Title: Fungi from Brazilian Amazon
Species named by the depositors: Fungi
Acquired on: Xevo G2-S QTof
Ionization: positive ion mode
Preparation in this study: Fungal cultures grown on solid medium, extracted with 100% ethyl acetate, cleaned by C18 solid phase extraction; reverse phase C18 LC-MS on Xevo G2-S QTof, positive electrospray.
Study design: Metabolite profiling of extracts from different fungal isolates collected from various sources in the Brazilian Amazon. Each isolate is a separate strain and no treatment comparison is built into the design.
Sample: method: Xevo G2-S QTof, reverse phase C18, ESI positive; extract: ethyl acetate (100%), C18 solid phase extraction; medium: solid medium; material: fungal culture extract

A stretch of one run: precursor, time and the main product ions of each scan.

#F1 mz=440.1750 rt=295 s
121.028;1.00
143.083;0.11
147.044;0.11
147.078;0.09
161.090;0.11
161.103;0.10
171.079;0.13
189.018;0.28
189.082;0.14
189.092;0.18
191.072;0.42
199.068;0.10
207.110;0.10
216.102;0.09
217.072;0.17
217.088;0.94
218.092;0.14
221.081;0.08
227.076;0.10
245.064;0.09
245.078;0.20
245.091;0.14
265.127;0.15
283.127;0.17
283.142;0.18
293.104;0.09
293.120;0.25
311.111;0.17
311.128;0.78
311.146;0.17
312.124;0.13
312.140;0.13
327.162;0.12
355.147;0.09
355.163;0.10
423.160;0.09

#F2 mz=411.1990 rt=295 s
272.128;0.03
272.143;0.04
311.132;0.04
324.138;0.04
337.090;0.11
337.111;0.28
338.104;0.06
338.125;0.04
339.159;0.63
340.148;0.07
340.168;0.09
353.136;0.07
355.138;0.06
355.159;0.15
362.134;0.08
362.156;0.16
377.165;0.07
377.185;0.04
395.185;1.00
396.170;0.10
396.191;0.13
396.206;0.06
411.193;0.05

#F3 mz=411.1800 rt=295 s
271.125;0.21
271.144;0.10
272.128;0.16
272.144;0.46
292.109;0.12
304.063;0.24
304.082;0.27
306.110;0.13
306.131;0.30
309.104;0.14
309.120;0.16
319.086;0.12
319.102;0.12
323.136;0.10
324.144;0.10
325.102;0.16
332.098;0.11
337.096;0.10
337.117;0.27
338.108;0.11
338.131;0.13
339.149;0.26
339.168;0.29
340.166;0.13
347.118;0.16
347.134;0.19
347.145;0.10
353.124;0.16
353.145;0.26
362.152;1.00
363.142;0.17
363.167;0.10
365.139;0.49
366.154;0.14
395.172;0.11
395.191;0.32

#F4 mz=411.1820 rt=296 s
271.136;0.49
272.135;1.00
272.154;0.19
273.139;0.15
304.071;0.51
306.111;0.15
306.128;0.31
307.124;0.17
309.114;0.30
319.089;0.15
319.106;0.21
323.094;0.16
323.128;0.13
324.137;0.23
325.096;0.28
325.118;0.15
332.100;0.15
337.094;0.20
337.111;0.24
339.128;0.13
339.159;0.49
347.110;0.17
347.123;0.19
347.140;0.25
353.124;0.25
353.140;0.29
353.151;0.15
355.149;0.18
362.135;0.50
362.155;0.96
363.154;0.36
365.128;0.39
365.147;0.23
366.136;0.25
395.160;0.14
395.188;0.36

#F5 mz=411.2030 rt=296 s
332.069;1.00
332.088;0.75
350.096;0.34
380.162;0.32

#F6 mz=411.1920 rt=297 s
332.075;1.00
333.069;0.14
350.077;0.21
350.096;0.20
373.090;0.16
373.118;0.20

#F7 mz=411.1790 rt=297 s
219.099;0.01
291.031;0.02
291.046;0.08
291.068;0.03
309.048;0.03
309.063;0.03
337.082;0.01
337.097;0.06
337.117;0.03
338.108;0.02
339.148;0.16
339.168;0.07
340.146;0.03
340.168;0.02
355.094;0.02
355.104;0.02
355.123;0.04
355.144;0.01
355.158;0.02
367.139;0.02
367.158;0.02
367.198;0.02
368.194;0.01
380.164;0.02
383.162;0.02
383.185;0.09
384.185;0.01
395.154;0.04
395.187;0.20
396.159;0.02
396.173;0.02
396.189;0.04
397.140;0.03
397.163;0.06
397.180;0.02
411.177;1.00

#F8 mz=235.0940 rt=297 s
104.061;0.15
105.064;0.53
105.071;0.47
107.081;0.14
115.054;0.97
117.066;0.48
117.074;0.13
118.070;0.19
119.085;0.13
121.063;0.18
128.064;0.90
131.052;0.13
131.080;0.22
133.107;0.17
143.083;0.55
143.091;0.31
145.060;0.23
146.072;0.46
159.039;0.12
161.084;0.21
161.099;0.34
163.040;0.21
171.082;0.16
174.057;0.44
174.068;0.54
174.078;0.14
175.073;0.17
177.058;0.18
181.055;0.12
189.093;0.21
191.067;1.00
192.071;0.12
202.048;0.14
202.064;0.41
217.082;0.36
217.095;0.13

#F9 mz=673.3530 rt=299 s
102.034;0.10
265.162;0.07
325.137;0.07
325.153;0.08
337.145;0.22
337.166;0.09
355.147;0.07
355.165;0.15
391.172;0.08
436.214;0.13
454.226;0.11
454.247;0.07
589.266;0.29
589.281;0.60
589.311;1.00
590.262;0.11
590.285;0.24
590.301;0.27
590.322;0.35
591.307;0.11
601.314;0.16
619.282;0.52
619.302;0.40
619.330;0.78
620.284;0.13
620.318;0.55
621.329;0.13
637.288;0.09
637.318;0.18
655.285;0.08
655.305;0.24
655.337;0.35
655.361;0.18
656.317;0.10
656.344;0.13
673.363;0.13

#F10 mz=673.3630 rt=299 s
166.080;0.09
247.135;0.11
265.141;0.17
265.159;0.23
297.153;1.00
297.172;0.21
298.151;0.13
309.152;0.13
309.169;0.10
325.137;0.43
325.158;0.68
326.143;0.12
327.161;0.76
327.180;0.28
328.171;0.16
337.136;0.32
337.160;0.44
345.163;0.20
345.186;0.37
353.178;0.18
355.154;0.66
355.174;0.28
373.175;0.38
391.190;0.11
395.237;0.21
424.207;0.28
424.228;0.30
425.235;0.10
454.220;0.16
454.239;0.17
589.265;0.11
589.289;0.16
589.310;0.16
601.295;0.11
619.294;0.16
619.325;0.11

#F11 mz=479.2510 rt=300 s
105.063;0.04
120.081;0.04
146.058;0.08
163.069;0.03
217.108;0.05
218.115;1.00
219.104;0.03
219.119;0.14
231.061;0.26

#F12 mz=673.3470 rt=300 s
494.241;0.03
495.213;0.01
589.258;0.01
589.282;0.02
589.310;0.01
590.303;0.01
619.309;0.03
637.346;0.01
655.296;0.06
655.318;0.07
655.341;0.05
655.359;0.04
656.285;0.01
656.319;0.04
656.354;0.04
657.304;0.01
673.352;1.00

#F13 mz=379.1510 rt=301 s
173.050;0.02
173.058;0.04
173.067;0.03
271.097;0.09
303.098;0.02
318.112;0.03
318.129;0.05
328.108;0.08
329.121;0.02
331.088;0.03
331.105;0.05
332.106;0.03
333.138;0.06
333.156;0.05
334.158;0.02
335.087;0.04
335.102;0.03
337.099;0.04
337.113;0.05
337.146;0.03
346.120;0.41
347.110;0.04
347.131;0.08
349.106;0.34
350.095;0.04
350.112;0.09
350.128;0.04
351.165;0.05
361.143;0.24
362.127;0.02
362.141;0.02
362.154;0.04
364.109;0.02
364.125;0.05
364.142;0.05
379.153;1.00

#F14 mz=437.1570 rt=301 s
233.082;0.07
315.091;0.07
330.108;0.11
330.129;0.37
333.111;0.06
345.151;0.19
357.156;0.06
358.096;0.07
358.116;0.32
358.134;0.16
359.106;0.07
359.136;0.08
361.115;0.06
363.072;0.06
363.091;0.06
363.104;0.06
371.090;0.09
371.106;0.06
373.149;0.14
375.148;0.08
375.172;0.06
377.116;0.06
386.096;0.11
386.112;0.11
386.126;0.16
387.130;0.06
389.093;0.15
389.112;0.10
390.114;0.12
391.139;0.07
391.162;0.06
401.119;0.14
401.141;0.67
402.141;0.26
419.151;1.00
420.153;0.32

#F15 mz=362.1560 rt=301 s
115.077;0.08
323.078;0.05
344.149;1.00
345.142;0.12
345.162;0.12

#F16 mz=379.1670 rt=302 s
173.058;0.11
177.091;0.09
289.076;0.07
291.098;0.07
293.084;0.08
303.096;0.24
303.111;0.16
304.110;0.10
307.084;0.07
313.089;0.10
316.076;0.08
317.078;0.09
317.117;0.09
318.116;0.08
318.131;0.13
321.113;0.14
328.097;0.09
328.116;0.08
329.115;0.09
331.095;0.50
332.107;0.09
333.122;0.07
334.075;0.14
334.094;0.11
335.070;0.07
335.095;0.23
345.120;0.12
346.097;0.10
346.116;0.30
346.133;0.16
347.127;0.07
349.105;1.00
349.124;0.17
350.106;0.17
350.125;0.07
351.117;0.08

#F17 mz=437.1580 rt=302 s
315.099;0.12
330.108;0.10
330.129;0.37
331.132;0.07
334.121;0.05
343.092;0.10
345.133;0.08
345.152;0.20
358.122;0.47
359.110;0.06
359.131;0.10
361.096;0.06
361.119;0.08
362.113;0.07
363.075;0.08
363.103;0.09
371.077;0.07
371.099;0.09
373.141;0.09
373.157;0.06
375.164;0.07
386.103;0.09
386.121;0.17
387.126;0.06
389.080;0.06
389.106;0.22
390.103;0.06
391.163;0.07
401.124;0.24
401.146;0.41
402.124;0.08
402.151;0.12
419.149;1.00
420.128;0.07
420.144;0.15
420.165;0.17

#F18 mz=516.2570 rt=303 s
194.117;0.04
206.108;0.10
206.121;0.15
207.123;0.04
218.108;0.06
218.120;0.13
220.129;0.03
233.084;0.05
246.148;0.06
248.152;0.03
248.166;0.05
287.108;0.04
287.117;0.10
287.132;0.16
288.123;0.03
480.238;1.00
481.224;0.16
481.251;0.21
482.254;0.03
498.234;0.17
498.265;0.15
516.264;0.08

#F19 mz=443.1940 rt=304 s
318.120;0.05
333.155;0.04
346.096;0.03
346.121;0.15
349.093;0.03
351.062;0.04
351.078;0.04
351.096;0.05
352.076;0.03
361.137;0.03
363.160;0.04
365.083;0.05
365.106;0.09
374.099;0.09
374.122;0.06
377.096;0.07
389.137;0.43
390.120;0.05
390.141;0.08
407.147;1.00
408.124;0.05
408.150;0.25
425.142;0.04
425.167;0.06

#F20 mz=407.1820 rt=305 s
272.140;0.02
355.142;0.02
355.162;0.03
356.143;0.07
359.113;0.02
359.135;0.05
365.127;0.02
365.146;0.03
371.163;0.06
372.166;0.02
374.151;0.48
375.155;0.15
376.158;0.02
377.139;0.09
378.143;0.09
379.186;0.04
389.175;0.37
390.167;0.06
390.188;0.07
392.168;0.02
407.185;1.00

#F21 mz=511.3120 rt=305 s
120.081;0.64
121.084;0.07
166.086;0.17
171.148;0.12
199.145;0.05
219.150;1.00
220.152;0.18
247.145;0.31
248.149;0.06
265.157;0.07

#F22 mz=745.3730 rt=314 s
102.026;0.09
102.035;0.08
219.086;0.32
219.097;1.00
219.107;0.45
220.092;0.10
220.106;0.07
346.195;0.07
346.221;0.03
466.224;0.03
527.246;0.04
527.273;0.13
527.303;0.09
528.290;0.11
564.269;0.04
564.308;0.04
727.303;0.04
727.337;0.25
727.363;0.24
727.386;0.18
728.318;0.09
728.341;0.09
728.367;0.08
728.394;0.07
729.375;0.04

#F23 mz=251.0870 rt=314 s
107.047;0.13
107.084;0.14
115.056;0.15
116.056;0.11
117.071;0.12
119.080;0.22
119.088;0.16
123.081;0.19
131.080;0.15
131.088;0.13
135.081;0.16
137.086;0.11
137.096;0.16
141.073;0.11
147.081;0.27
159.079;0.10
162.058;0.13
163.074;0.14
175.039;0.12
177.009;0.12
185.061;0.10
187.063;0.10
187.074;0.17
191.067;0.30
191.079;0.14
203.025;0.42
203.035;0.28
203.045;0.12
205.074;0.28
205.087;0.80
215.067;0.27
218.048;0.11
218.061;0.15
233.070;0.74
233.082;1.00
234.083;0.11

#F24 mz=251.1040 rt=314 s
103.055;0.31
105.027;0.19
105.068;0.67
107.046;0.71
107.082;0.25
115.048;0.64
115.056;0.45
115.061;0.17
116.049;0.19
116.054;0.30
116.063;1.00
117.065;0.23
117.071;0.26
119.052;0.20
119.082;0.45
119.089;0.42
128.056;0.17
129.067;0.41
131.081;0.38
135.036;0.18
141.073;0.25
144.058;0.24
147.045;0.61
148.050;0.17
161.065;0.22
162.062;0.23
162.071;0.26
165.072;0.25
175.028;0.20
175.039;0.46
177.018;0.26
185.014;0.20
203.019;0.25
203.028;0.20
203.044;0.20
205.084;0.39

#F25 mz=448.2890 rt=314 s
245.107;0.02
245.119;0.03
245.127;0.02
251.084;0.11
251.099;0.08
252.080;0.02
252.095;0.06
262.153;0.02
393.188;0.06
393.209;0.07
393.229;0.02
394.189;0.04
394.212;0.03
394.225;0.02
395.208;0.03
448.291;1.00

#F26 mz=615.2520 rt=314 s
393.175;0.06
437.138;0.08
437.156;0.06
461.268;0.07
462.244;0.17
462.262;0.11
462.278;0.12
463.207;1.00
463.231;0.73
464.188;0.09
464.200;0.10
464.228;0.26
465.209;0.08
465.230;0.07
569.226;0.45
569.261;0.89
569.280;0.22
570.214;0.11
570.252;0.60
570.285;0.08
571.237;0.06
571.272;0.07
597.221;0.34
597.256;0.69
598.218;0.16
598.248;0.26
598.275;0.08
599.180;0.10
599.211;0.18
599.245;0.15
599.276;0.07
600.263;0.07
615.246;0.17

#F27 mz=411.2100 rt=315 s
231.060;0.36
271.123;0.05
272.131;0.19
272.145;0.16
273.146;0.04
322.118;0.03
354.136;0.03
355.147;1.00
356.144;0.22
362.137;0.05
367.148;0.04
368.151;0.04
369.120;0.11
369.143;0.09
378.134;0.26
378.157;0.06
379.133;0.03
379.147;0.03
393.135;0.03
393.149;0.05
393.162;0.05
393.176;0.06
394.181;0.03
395.157;0.07
395.185;0.18
396.115;0.04
396.128;0.06
396.146;0.06
396.167;0.03

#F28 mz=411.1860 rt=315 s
163.069;0.12
191.067;0.03
231.057;0.23
243.090;0.04
271.128;0.50
272.134;1.00
273.124;0.07
273.141;0.13
322.124;0.06
325.106;0.09
326.098;0.05
326.114;0.05
335.103;0.04
335.122;0.04
337.095;0.03
339.090;0.08
339.108;0.05
339.127;0.06
340.124;0.05
351.114;0.03
353.123;0.09
353.141;0.08
355.134;0.08
355.153;0.14
356.151;0.03
362.147;0.03
363.121;0.04
369.107;0.06
369.135;0.05
378.124;0.10
378.147;0.20
379.124;0.03
381.108;0.04
381.131;0.10
393.151;0.03
411.182;0.05

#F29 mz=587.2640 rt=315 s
393.162;1.00
394.165;0.26
407.179;0.44
408.163;0.04
408.182;0.09
408.198;0.05

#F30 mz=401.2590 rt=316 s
239.182;0.01
249.150;0.01
249.162;0.01
267.156;0.01
267.173;0.03
268.178;0.01
285.157;0.01
285.182;0.02
286.177;0.01
365.249;0.01
401.261;1.00
